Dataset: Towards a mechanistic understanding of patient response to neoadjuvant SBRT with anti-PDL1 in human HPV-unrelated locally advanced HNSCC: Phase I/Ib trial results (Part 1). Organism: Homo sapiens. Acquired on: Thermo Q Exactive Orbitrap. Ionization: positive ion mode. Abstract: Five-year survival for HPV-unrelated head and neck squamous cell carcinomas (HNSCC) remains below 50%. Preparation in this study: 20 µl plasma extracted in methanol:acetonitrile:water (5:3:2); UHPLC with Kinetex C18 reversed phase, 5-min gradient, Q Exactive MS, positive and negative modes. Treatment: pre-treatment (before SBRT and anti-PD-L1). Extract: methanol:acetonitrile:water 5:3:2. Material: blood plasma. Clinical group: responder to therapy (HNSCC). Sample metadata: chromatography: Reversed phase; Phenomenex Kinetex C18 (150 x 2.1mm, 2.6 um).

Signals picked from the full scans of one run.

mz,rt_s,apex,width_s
200.972,74,1.6e5,45
209.092,74,1.6e5,20
145.035,74,1.2e5,39
149.045,74,1.1e5,63
332.119,74,9.3e4,46
135.003,74,9.2e4,35
324.217,74,9.0e4,43
169.977,74,8.5e4,39
360.151,74,7.7e4,33
156.042,74,7.7e4,4
153.033,74,4.7e4,41
227.983,74,4.4e4,33
110.009,74,4.2e4,47
189.959,74,4.0e4,25
180.087,74,3.8e4,36
204.123,74,3.1e4,11
169.097,74,3.0e4,14
202.107,74,2.9e4,4
182.058,74,2.9e4,9
171.065,74,2.8e4,3
294.101,74,2.7e4,4
106.050,74,2.4e4,8
182.118,74,2.2e4,3
81.034,74,3.4e4,22
100.033,74,2.9e4,3
133.105,74,2.2e4,6
94.546,74,5.9e4,33
168.016,74,4.3e4,33
87.081,74,2.6e4,16
201.148,74,2.6e4,17
389.973,75,3.0e4,13
121.065,75,2.4e4,2
129.055,76,1.8e5,2
216.123,76,2.5e4,4
237.221,77,2.4e4,2
148.977,77,1.1e5,26
230.982,77,3.3e4,24
192.065,78,5.2e4,24
111.541,78,2.4e4,2
152.107,78,2.4e4,3
88.024,78,1.6e5,45
154.967,78,3.6e4,31
83.537,78,3.6e4,12
147.113,78,3.2e4,6
233.138,78,3.1e4,8
156.966,78,2.8e4,21
120.066,78,2.8e4,20
100.012,78,2.8e4,17
129.091,78,2.6e4,15
204.967,78,2.6e4,9
117.074,78,2.6e4,8
200.201,78,2.4e4,3
141.959,79,1.3e5,45
84.960,79,6.5e4,38
100.025,79,5.3e4,43
94.547,79,2.9e4,13
103.055,79,2.4e4,2
186.956,79,1.5e5,33
176.972,79,1.4e5,34
112.062,79,3.0e4,5
179.107,79,2.8e4,4
263.149,79,2.7e4,12
116.002,79,2.6e4,5
100.033,79,2.4e4,3
144.037,79,2.3e4,4
157.122,79,5.3e4,64
215.164,79,2.5e4,7
202.107,80,2.6e4,3
139.982,80,1.3e5,26
141.066,80,4.4e4,5
213.148,80,3.3e4,38
237.221,80,3.0e4,8
667.176,80,2.9e4,9
374.097,80,2.7e4,6
183.065,80,2.5e4,3
271.074,80,4.7e4,20
97.065,80,3.1e4,13
109.065,80,3.0e4,23
100.510,80,3.0e4,7
150.055,80,2.8e4,3
89.072,80,2.7e4,10
76.077,80,2.4e4,3
133.097,81,2.6e4,4
130.967,82,6.5e4,33
159.102,82,2.9e4,7
190.107,82,2.9e4,4
188.092,82,2.8e4,6
359.028,82,2.8e4,7
185.092,82,2.3e4,4
276.004,82,5.0e4,15
225.185,82,3.1e4,7
112.967,82,2.9e4,9
161.970,82,2.5e4,2
98.513,83,1.6e5,45
103.087,83,2.7e4,5
367.991,84,2.5e5,14
221.051,84,1.4e5,16
159.969,84,1.1e5,46
114.972,84,9.5e4,40
73.533,84,4.8e4,37
89.507,84,4.2e4,3
389.973,84,3.5e4,3
100.033,84,3.4e4,8
172.206,84,3.2e4,21
116.002,84,3.2e4,3
186.113,84,3.1e4,7
594.158,84,3.0e4,3
197.117,84,3.0e4,7
162.998,84,2.6e4,6
79.019,85,1.8e5,48
76.077,85,2.4e4,5
201.148,85,2.6e4,4
141.102,85,2.5e4,6
131.974,86,8.6e4,43
331.284,86,2.4e4,2
127.075,86,6.8e4,6
141.066,87,5.2e4,5
382.989,87,4.2e4,11
195.102,87,3.6e4,22
189.074,87,3.2e4,7
242.982,87,3.0e4,3
215.164,87,2.9e4,3
121.040,87,2.7e4,8
241.180,87,2.6e4,2
159.065,87,2.3e4,6
116.002,88,3.2e4,8
200.072,89,7.3e4,19
88.113,89,2.8e4,2
263.087,89,2.3e5,8
325.977,89,5.0e4,10
258.078,89,4.8e4,10
181.988,89,4.3e4,23
147.065,89,4.3e4,39
200.128,89,4.1e4,9
185.154,89,3.9e4,60
113.108,89,3.3e4,4
171.065,89,3.0e4,18
263.149,89,2.9e4,4
163.112,89,2.9e4,5
183.065,89,2.8e4,5
188.092,89,2.6e4,5
159.101,89,2.6e4,4
374.098,89,2.4e4,4
212.092,90,2.9e4,3
120.066,90,2.9e4,7
269.247,90,2.3e4,4
285.040,90,5.7e4,16
216.048,90,4.5e4,13
261.039,90,6.2e4,12
227.064,90,5.8e4,21
309.986,90,5.1e4,17
141.066,90,5.0e4,4
181.122,90,4.6e4,15
225.185,90,3.1e4,3
658.224,90,3.0e4,4
179.107,90,2.9e4,6
211.133,90,2.7e4,5
323.980,91,1.5e5,15
127.075,91,7.4e4,4
209.153,91,5.0e4,4
207.032,91,5.0e4,13
215.043,91,4.9e4,21
698.168,91,4.4e4,8
544.071,91,4.1e4,13
330.033,91,3.9e4,6
135.117,91,3.8e4,35
482.154,91,3.5e4,4
256.060,91,3.1e4,3
186.113,91,2.9e4,4
172.169,91,2.9e4,3
241.180,91,2.6e4,2
253.216,91,2.6e4,4
383.982,92,9.9e4,12
172.206,92,3.5e4,14
73.029,92,3.0e4,3
520.139,92,2.9e4,9
113.096,92,2.8e4,5
91.028,92,5.8e4,46
165.091,92,3.3e4,13
75.045,92,3.2e4,2
151.087,92,2.7e4,3
297.243,92,2.4e4,2
85.085,93,2.7e4,4
71.050,93,2.5e4,2
447.117,94,3.3e4,4
318.059,94,3.2e4,2
127.075,95,7.2e4,2
141.066,95,5.3e4,3
297.020,95,4.8e4,16
216.123,95,3.4e4,5
507.124,95,3.1e4,6
223.169,95,2.4e4,3
329.030,95,3.0e5,17
302.019,95,2.0e5,17
178.084,95,1.8e5,20
206.085,95,1.2e5,18
70.013,95,8.9e4,51
306.014,95,8.7e4,13
305.030,95,6.9e4,10
187.000,95,4.9e4,11
98.014,95,4.8e4,19
435.170,95,4.1e4,3
133.050,95,3.9e4,4
147.113,95,3.2e4,4
162.007,95,3.2e4,6
135.003,95,3.0e4,2
153.033,95,3.0e4,3
200.024,95,2.5e4,2
290.310,95,7.6e4,3
295.925,95,7.3e4,3
112.067,95,2.8e4,4
159.102,95,2.7e4,2
595.136,95,2.6e4,3
225.043,96,7.6e4,13
536.165,96,3.4e4,4
101.035,96,3.1e4,38
244.014,96,1.9e5,16
464.083,96,1.3e5,11
127.075,96,8.1e4,4
523.093,96,7.0e4,12
660.081,96,6.1e4,13
121.101,96,3.6e4,16
132.085,96,3.2e4,5
190.107,96,2.9e4,7
150.055,96,2.7e4,4
87.056,97,3.4e4,2
112.967,97,2.8e4,7
148.097,97,2.5e4,2
344.014,97,2.7e5,23
191.103,97,2.4e5,13
187.096,97,1.3e5,14
354.040,97,1.3e5,6
363.035,97,1.2e5,13
355.025,97,9.4e4,11
348.014,97,7.3e4,17
584.205,97,6.9e4,4
756.173,97,6.6e4,8
224.128,97,5.9e4,10
286.008,97,5.7e4,11
89.507,97,5.5e4,12
209.154,97,4.5e4,7
513.094,97,4.5e4,6
109.029,97,4.2e4,10
188.092,97,4.1e4,4
115.070,97,4.1e4,4
658.223,97,4.0e4,3
88.113,97,4.0e4,8
94.066,97,3.9e4,2
129.074,97,3.9e4,6
204.123,97,3.8e4,3
168.102,97,3.5e4,9
71.050,97,3.2e4,2
128.082,97,3.1e4,2
357.066,97,2.8e4,4
222.112,97,2.8e4,3
141.066,98,5.2e4,4
150.077,98,3.7e4,3
667.174,98,3.6e4,2
202.107,98,3.2e4,4
225.148,98,2.6e4,3
98.014,98,3.6e4,3
225.185,98,3.4e4,3
113.024,98,3.2e4,5
815.181,98,3.1e4,5
150.055,99,4.4e4,2
199.133,99,3.6e4,9
520.139,99,2.8e4,5
233.077,99,1.1e5,6
105.111,99,8.7e4,21
121.040,99,5.9e4,6
131.070,99,4.2e4,4
150.091,99,3.4e4,7
117.074,99,3.4e4,5
280.176,99,3.1e4,3
182.092,99,2.6e4,3
369.025,100,9.0e4,10
292.966,100,4.8e4,3
335.019,100,4.0e4,5
116.043,100,3.8e4,27
194.118,100,2.4e5,3
147.065,100,4.7e4,3
198.992,100,4.5e4,42
141.102,100,3.1e4,2
200.092,100,3.1e4,4
216.123,101,3.8e4,5
337.014,101,2.1e5,12
370.023,101,8.2e4,9
129.102,101,6.9e4,3
175.031,101,2.5e5,11
930.190,101,2.3e5,5
317.084,101,2.2e5,12
623.135,101,2.1e5,5
375.139,101,1.9e5,2
508.188,101,1.6e5,8
814.178,101,1.4e5,4
872.183,101,8.1e4,5
631.192,101,7.8e4,8
354.012,101,7.7e4,8
878.279,101,5.3e4,7
332.048,101,5.0e4,9
435.170,101,4.3e4,4
185.023,101,3.3e4,5
237.096,101,2.4e5,15
337.062,101,1.6e5,13
295.921,101,7.9e4,5
470.180,101,7.9e4,8
629.152,101,7.3e4,5
196.154,101,6.0e4,9
122.097,101,6.0e4,2
112.051,101,5.9e4,10
528.185,101,4.5e4,2
140.034,101,4.1e4,6
221.117,101,4.0e4,5
232.154,102,2.3e5,2
236.090,102,1.8e5,13
629.105,102,1.5e5,7
100.113,102,9.5e4,4
174.012,102,8.3e4,6
133.086,102,7.2e4,7
357.066,102,6.3e4,2
674.075,102,4.6e4,8
212.091,102,4.2e4,5
109.076,102,3.6e4,2
144.138,102,3.1e4,2
137.065,102,7.5e4,46
684.201,102,5.0e4,10
349.018,102,2.4e5,8
304.175,102,2.2e5,7
166.086,102,2.2e5,3
166.026,102,2.2e5,7
527.183,102,2.1e5,8
120.081,102,1.6e5,2
240.180,102,1.5e5,3
464.131,102,1.4e5,11
133.069,102,1.3e5,6
192.138,102,1.1e5,2
298.081,102,1.0e5,8
931.191,102,9.8e4,6
519.138,102,9.7e4,7
351.012,102,8.9e4,7
264.180,102,8.7e4,8
295.917,102,7.9e4,3
509.188,102,6.8e4,8
217.106,102,6.3e4,4
168.123,102,5.7e4,7
634.104,102,5.1e4,7
350.016,102,5.0e4,10
447.116,102,4.8e4,6
242.982,102,3.4e4,3
630.192,103,1.7e5,13
556.173,103,1.5e5,66
607.171,103,1.4e5,6
126.092,103,1.3e5,2
378.041,103,1.0e5,8
236.149,103,1.0e5,7
332.056,103,9.4e4,5
609.146,103,8.6e4,5
481.157,103,8.1e4,5
299.079,103,7.3e4,12
391.109,103,7.0e4,7
213.185,103,6.3e4,9
299.257,103,5.3e4,7
203.102,103,5.1e4,2
196.096,103,5.1e4,2
157.061,103,4.0e4,3
170.060,103,1.7e5,2
550.099,103,1.6e5,1
256.175,103,1.4e5,1
124.087,103,1.4e5,7
227.079,103,1.1e5,1
132.068,103,9.7e4,5
109.522,103,8.5e4,3
150.128,103,7.3e4,3
120.085,103,6.2e4,4
276.180,103,5.5e4,2
228.232,103,3.7e4,45
206.094,103,2.6e5,1
130.065,103,2.6e5,1
249.054,103,2.3e5,2
143.073,103,1.8e5,1
117.058,103,1.6e5,1
373.098,103,1.4e5,21
877.278,103,1.4e5,6
283.263,103,1.3e5,67
255.232,103,1.2e5,67
72.045,103,1.1e5,19
497.187,103,1.1e5,2
168.065,103,1.1e5,5
248.022,103,1.0e5,2
175.071,103,1.0e5,7
140.071,103,8.2e4,4
95.061,103,7.1e4,4
141.066,103,7.0e4,6
197.128,103,6.4e4,2
254.009,103,6.3e4,2
280.162,103,5.9e4,12
249.108,103,5.0e4,14
88.113,103,4.6e4,5
147.076,104,2.2e5,13
219.123,104,2.1e5,7
